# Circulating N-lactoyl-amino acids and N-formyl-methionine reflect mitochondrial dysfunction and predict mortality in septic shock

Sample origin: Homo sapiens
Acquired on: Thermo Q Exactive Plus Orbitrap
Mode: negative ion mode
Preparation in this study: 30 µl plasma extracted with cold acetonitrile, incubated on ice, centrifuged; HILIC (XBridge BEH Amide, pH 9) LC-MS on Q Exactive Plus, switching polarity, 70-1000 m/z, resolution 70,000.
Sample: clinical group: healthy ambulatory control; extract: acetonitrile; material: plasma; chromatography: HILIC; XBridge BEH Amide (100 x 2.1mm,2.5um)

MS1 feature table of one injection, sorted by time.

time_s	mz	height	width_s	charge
485	235.079	3.9e4	15	-
485	391.180	3.7e4	11	-
486	293.063	3.8e5	16	1
486	271.082	2.9e5	16	1
486	118.051	1.3e5	73	-
486	156.078	1.1e5	13	-
486	445.193	5.9e4	12	-
486	385.173	5.6e4	10	-
486	231.063	5.0e4	13	-
486	565.292	4.6e4	9	-
486	95.980	4.2e4	121	-
486	127.051	3.7e4	37	-
487	154.062	6.0e5	23	1
487	195.051	4.1e5	103	1
487	168.078	2.9e5	22	-
487	189.125	1.1e5	11	-
487	105.019	5.1e4	111	-
487	487.178	4.0e4	17	-
489	182.032	3.7e5	125	-
489	341.192	2.9e5	10	1
489	107.046	1.3e5	73	-
489	155.046	8.1e4	32	-
489	361.111	5.2e4	13	-
489	461.152	4.8e4	11	-
489	397.041	4.7e4	15	-
489	115.921	4.0e4	17	-
489	151.007	3.8e4	22	-
489	317.046	3.7e4	26	-
489	112.015	3.6e4	91	-
490	135.030	6.2e5	132	-
490	293.176	1.7e5	181	-
490	146.095	1.5e5	12	-
490	131.046	1.0e5	25	-
490	325.162	9.9e4	11	-
490	320.063	9.6e4	15	-
490	104.036	8.9e4	76	-
490	423.195	7.5e4	10	-
490	331.100	7.4e4	12	-
490	321.060	6.8e4	11	-
490	331.182	5.5e4	11	-
490	243.075	5.4e4	16	-
490	299.170	5.2e4	22	-
490	186.077	5.1e4	30	-
490	333.079	4.7e4	10	-
490	197.093	4.1e4	22	-
491	119.035	6.2e5	74	-
491	313.186	2.3e5	15	1
491	185.091	2.2e5	17	-
491	146.046	1.5e5	161	-
491	313.090	1.4e5	13	-
491	229.081	5.5e4	17	-
491	230.076	4.6e4	16	-
491	241.086	4.6e4	16	-
491	149.045	4.4e4	116	-
492	265.057	2.9e5	17	1
492	227.102	2.6e5	28	-
492	247.166	1.1e5	10	-
492	267.094	1.0e5	16	-
492	145.103	7.3e4	12	-
492	114.936	5.3e4	207	-
492	343.100	3.9e4	10	-
493	309.105	5.2e4	17	-
493	294.179	4.3e4	33	-
495	175.072	3.9e4	36	-
497	347.060	8.1e4	20	-
498	385.017	4.0e4	21	-
500	72.993	9.8e4	496	-
505	278.001	4.5e4	83	-
512	91.030	2.1e5	42	-
512	357.029	5.2e4	41	-
513	105.047	5.7e4	449	-
515	173.130	7.4e4	10	-
516	89.025	1.0e6	10	-
516	220.945	8.0e4	191	-
516	147.947	4.0e4	143	-
522	244.113	3.7e4	140	-
522	200.945	3.7e4	199	-
524	191.011	1.3e5	31	-
529	191.108	6.1e4	13	-
530	216.928	1.3e5	266	-
532	200.986	1.5e5	142	-
532	118.952	6.3e4	158	-
534	463.954	1.7e5	65	1
534	465.990	5.9e4	61	-
534	710.979	5.0e4	41	-
534	583.913	4.9e4	65	-
538	344.013	5.7e4	43	-
538	190.932	5.2e4	9	-
538	561.931	3.7e4	65	-
539	342.000	8.1e5	59	-
539	485.936	8.2e4	64	-
539	112.040	7.4e4	291	-
539	688.997	4.1e4	41	-
539	567.939	4.0e4	73	-
540	119.035	6.3e5	138	-
540	88.988	3.0e5	108	-
544	89.025	1.0e6	27	-
544	461.965	8.4e4	69	-
544	293.997	4.6e4	60	-
545	190.036	2.1e5	81	-
